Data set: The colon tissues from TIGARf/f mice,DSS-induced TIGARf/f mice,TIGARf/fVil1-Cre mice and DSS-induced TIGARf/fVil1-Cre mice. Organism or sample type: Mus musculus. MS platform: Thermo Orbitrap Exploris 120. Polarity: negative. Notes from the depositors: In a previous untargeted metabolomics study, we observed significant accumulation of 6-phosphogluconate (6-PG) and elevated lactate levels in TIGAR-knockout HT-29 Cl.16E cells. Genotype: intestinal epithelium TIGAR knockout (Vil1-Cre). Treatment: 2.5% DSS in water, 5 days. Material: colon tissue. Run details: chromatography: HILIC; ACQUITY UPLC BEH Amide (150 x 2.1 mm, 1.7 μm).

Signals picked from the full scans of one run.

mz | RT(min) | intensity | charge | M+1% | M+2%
305.0309 | 3.29 | 3.5e5 | - | - | -
737.0159 | 3.29 | 3.4e5 | 1 | 27 | 28
613.9938 | 3.29 | 3.4e5 | - | - | -
406.9841 | 3.29 | 3.3e5 | - | - | -
449.9514 | 3.29 | 3.2e5 | - | - | -
280.9543 | 3.29 | 3.2e5 | - | - | -
344.9287 | 3.29 | 3.2e5 | - | - | -
296.9629 | 3.29 | 3.1e5 | - | - | -
244.9330 | 3.29 | 3.1e5 | - | - | -
442.9841 | 3.29 | 3.0e5 | - | - | -
317.9103 | 3.29 | 3.0e5 | - | - | -
281.9336 | 3.29 | 2.8e5 | - | - | -
426.9304 | 3.29 | 2.4e5 | - | - | -
635.9848 | 3.29 | 2.4e5 | - | - | -
513.0522 | 3.29 | 2.3e5 | - | - | -
302.8775 | 3.29 | 2.3e5 | - | - | -
185.0002 | 3.29 | 2.1e5 | - | - | -
412.0079 | 3.29 | 2.1e5 | - | - | -
491.0689 | 3.29 | 2.0e5 | - | - | -
901.0331 | 3.29 | 2.0e5 | - | - | -
589.0181 | 3.29 | 1.9e5 | - | - | -
509.9893 | 3.29 | 1.9e5 | - | - | -
491.9621 | 3.29 | 1.8e5 | - | - | -
732.9963 | 3.29 | 1.8e5 | 1 | 51 | 54
282.9314 | 3.29 | 1.8e5 | - | - | -
257.8193 | 3.29 | 1.7e5 | - | - | -
264.8784 | 3.29 | 1.7e5 | - | - | -
550.9820 | 3.29 | 1.7e5 | - | - | -
262.9054 | 3.29 | 1.6e5 | - | - | -
443.9829 | 3.29 | 1.6e5 | - | - | -
262.9430 | 3.29 | 1.6e5 | - | - | -
400.9673 | 3.29 | 1.6e5 | - | - | -
693.0484 | 3.29 | 1.5e5 | - | - | -
364.9992 | 3.30 | 1.3e6 | 1 | 11 | 14
327.0439 | 3.30 | 1.1e6 | 1 | 10 | 10
468.1291 | 3.30 | 8.4e5 | 1 | 19 | -
318.9082 | 3.30 | 8.2e5 | - | - | -
296.8852 | 3.30 | 8.0e5 | - | - | -
79.9575 | 3.30 | 6.9e5 | - | - | -
244.8970 | 3.30 | 6.4e5 | - | - | -
434.0031 | 3.30 | 5.3e5 | - | - | -
161.9137 | 3.30 | 2.9e5 | - | - | -
320.9049 | 3.30 | 2.9e5 | - | - | -
164.0149 | 3.30 | 2.8e5 | - | - | -
137.0069 | 3.30 | 2.5e5 | - | - | -
800.0007 | 3.30 | 2.3e5 | - | - | -
256.9106 | 3.30 | 2.3e5 | - | - | -
655.0950 | 3.30 | 2.1e5 | - | - | -
308.9832 | 3.30 | 2.1e5 | - | - | -
311.2229 | 3.30 | 1.9e5 | - | - | -
260.9084 | 3.30 | 1.8e5 | - | - | -
255.8223 | 3.30 | 1.7e5 | - | - | -
592.9919 | 3.30 | 1.7e5 | - | - | -
907.0473 | 3.30 | 1.7e5 | - | - | -
345.9266 | 3.30 | 1.6e5 | - | - | -
197.8522 | 3.30 | 1.4e6 | - | - | -
220.9849 | 3.30 | 5.0e5 | - | - | -
518.9810 | 3.30 | 2.6e5 | - | - | -
154.8746 | 3.30 | 2.3e5 | - | - | -
327.0249 | 3.30 | 2.2e5 | - | - | -
513.0320 | 3.30 | 2.0e5 | - | - | -
203.0816 | 3.30 | 1.7e5 | - | - | -
199.8499 | 3.31 | 8.3e5 | 1 | 10 | 40
203.0872 | 3.31 | 3.3e5 | - | - | -
409.0283 | 3.31 | 1.6e5 | - | - | -
198.9039 | 3.31 | 4.5e5 | - | - | -
206.9746 | 3.31 | 2.1e5 | - | - | -
216.7806 | 3.31 | 2.0e5 | - | - | -
290.8915 | 3.31 | 1.8e5 | - | - | -
299.9374 | 3.31 | 1.8e5 | - | - | -
171.8852 | 3.32 | 7.2e5 | - | - | -
217.8782 | 3.32 | 6.4e5 | - | - | -
153.9816 | 3.32 | 3.6e5 | - | - | -
171.8344 | 3.32 | 2.3e5 | - | - | -
173.8821 | 3.32 | 2.2e5 | - | - | -
219.8754 | 3.32 | 2.0e5 | - | - | -
190.8593 | 3.32 | 8.6e5 | - | - | -
257.0779 | 3.32 | 5.8e5 | 1 | 12 | -
192.8563 | 3.32 | 5.4e5 | - | - | -
146.8634 | 3.32 | 4.8e5 | - | - | -
249.0881 | 3.32 | 2.1e5 | - | - | -
144.8664 | 3.33 | 6.7e5 | - | - | -
165.8374 | 3.33 | 6.2e5 | - | - | -
119.9470 | 3.33 | 7.6e5 | - | - | -
167.8366 | 3.34 | 2.7e5 | - | - | -
198.9080 | 3.35 | 2.3e5 | - | - | -
196.0112 | 3.35 | 1.9e5 | - | - | -
94.9251 | 3.35 | 1.7e5 | - | - | -
202.0721 | 3.35 | 7.9e5 | 1 | 13 | -
195.9333 | 3.35 | 3.9e5 | - | - | -
112.0404 | 3.35 | 3.0e5 | - | - | -
121.9441 | 3.35 | 2.8e5 | - | - | -
231.9438 | 3.35 | 2.0e5 | - | - | -
305.0230 | 3.35 | 1.6e5 | - | - | -
211.9467 | 3.37 | 6.8e5 | - | - | -
301.9807 | 3.37 | 2.7e5 | - | - | -
182.9301 | 3.37 | 1.7e5 | - | - | -
225.9267 | 3.37 | 1.3e6 | - | - | -
197.9064 | 3.37 | 2.2e5 | - | - | -
176.9811 | 3.38 | 1.6e5 | - | - | -
